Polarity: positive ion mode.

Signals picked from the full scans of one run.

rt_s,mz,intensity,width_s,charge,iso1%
1041,173.081,1.3e1,4,-,-
1042,588.546,5.7e1,20,-,-
1042,574.530,5.1e1,56,-,-
1042,554.567,4.9e1,7,-,-
1042,215.128,3.8e1,7,-,-
1042,670.621,3.2e1,5,-,-
1042,520.487,2.7e1,9,-,-
1042,643.592,2.7e1,4,-,-
1042,559.496,2.3e1,10,-,-
1042,773.803,1.8e1,8,-,-
1042,522.498,4.5e1,9,-,-
1042,600.542,3.5e1,6,-,-
1042,547.500,3.4e1,4,-,-
1042,639.662,3.3e1,6,-,-
1042,698.646,3.1e1,6,-,-
1042,679.687,3.1e1,4,-,-
1042,655.608,2.1e1,8,-,-
1042,666.816,1.8e1,5,-,-
1043,572.512,3.4e1,20,-,-
1043,549.515,3.1e1,8,-,-
1043,530.846,2.0e1,9,-,-
1043,400.318,1.8e1,5,-,-
1043,452.411,1.8e1,7,-,-
1043,186.151,1.7e1,5,-,-
1043,844.674,1.2e1,6,-,-
1043,518.474,3.2e1,5,-,-
1043,629.559,3.2e1,5,-,-
1043,537.509,2.7e1,3,-,-
1043,699.224,2.7e1,2,-,-
1043,539.529,2.6e1,8,-,-
1043,701.671,2.4e1,7,-,-
1043,537.919,2.2e1,3,-,-
1043,515.346,2.2e1,4,-,-
1043,746.738,2.1e1,5,-,-
1043,624.436,1.4e1,4,-,-
1044,658.623,5.5e1,5,-,-
1044,577.539,3.9e1,4,-,-
1044,601.538,3.7e1,8,-,-
1044,823.532,3.6e1,6,-,-
1044,525.519,2.8e1,15,-,-
1044,506.472,2.7e1,5,-,-
1044,619.428,2.0e1,6,-,-
1044,557.456,1.6e1,5,-,-
1044,644.600,5.7e1,4,-,-
1044,273.169,5.6e1,18,-,-
1044,129.988,5.2e1,29,-,-
1044,666.673,4.9e1,13,-,-
1044,197.974,2.5e1,6,-,-
1044,686.201,2.4e1,7,-,-
1044,482.473,2.3e1,4,-,-
1044,707.502,1.5e1,4,-,-
1045,623.636,4.7e1,4,-,-
1045,508.491,3.0e1,2,-,-
1045,689.157,2.9e1,4,-,-
1045,703.699,2.3e1,7,-,-
1045,506.465,2.0e1,5,-,-
1045,669.606,1.7e1,4,-,-
1045,433.326,1.3e1,6,-,-
1045,170.099,1.2e1,5,-,-
1045,698.218,4.2e1,9,-,-
1045,589.542,3.9e1,5,-,-
1045,566.890,3.3e1,5,-,-
1045,558.504,2.6e1,5,-,-
1045,702.859,2.6e1,15,-,-
1045,598.633,2.3e1,4,-,-
1045,103.955,1.6e1,3,-,-
1045,414.275,1.5e1,8,-,-
1046,605.580,4.6e1,15,-,-
1046,684.206,4.3e1,8,-,-
1046,563.528,4.1e1,10,-,-
1046,455.310,4.1e1,12,-,-
1046,716.697,3.2e1,4,-,-
1046,730.714,3.0e1,4,-,-
1046,700.218,2.5e1,6,-,-
1046,494.469,2.2e1,4,-,-
1046,535.489,2.2e1,5,-,-
1046,383.286,2.1e1,4,-,-
1046,731.726,2.0e1,6,-,-
1046,498.488,1.8e1,3,-,-
1046,692.705,4.6e1,10,-,-
1046,584.606,3.4e1,5,-,-
1046,612.632,3.2e1,3,-,-
1046,365.888,1.6e1,5,-,-
1046,301.148,1.2e1,7,-,-
1047,714.693,2.8e1,5,-,-
1047,391.286,1.9e1,5,-,-
1047,124.089,1.2e1,7,-,-
1047,734.777,3.9e1,9,-,-
1047,651.657,3.5e1,6,-,-
1047,613.555,2.9e1,5,-,-
1047,712.663,2.7e1,11,1,67
1047,657.602,2.6e1,10,-,-
1047,427.287,2.3e1,4,-,-
1047,527.541,2.1e1,5,-,-
1047,638.545,1.7e1,3,-,-
1047,736.770,1.6e1,4,-,-
1048,647.627,4.6e1,14,-,-
1048,661.635,3.6e1,9,-,-
1048,700.662,3.2e1,5,-,-
1048,508.479,3.0e1,5,-,-
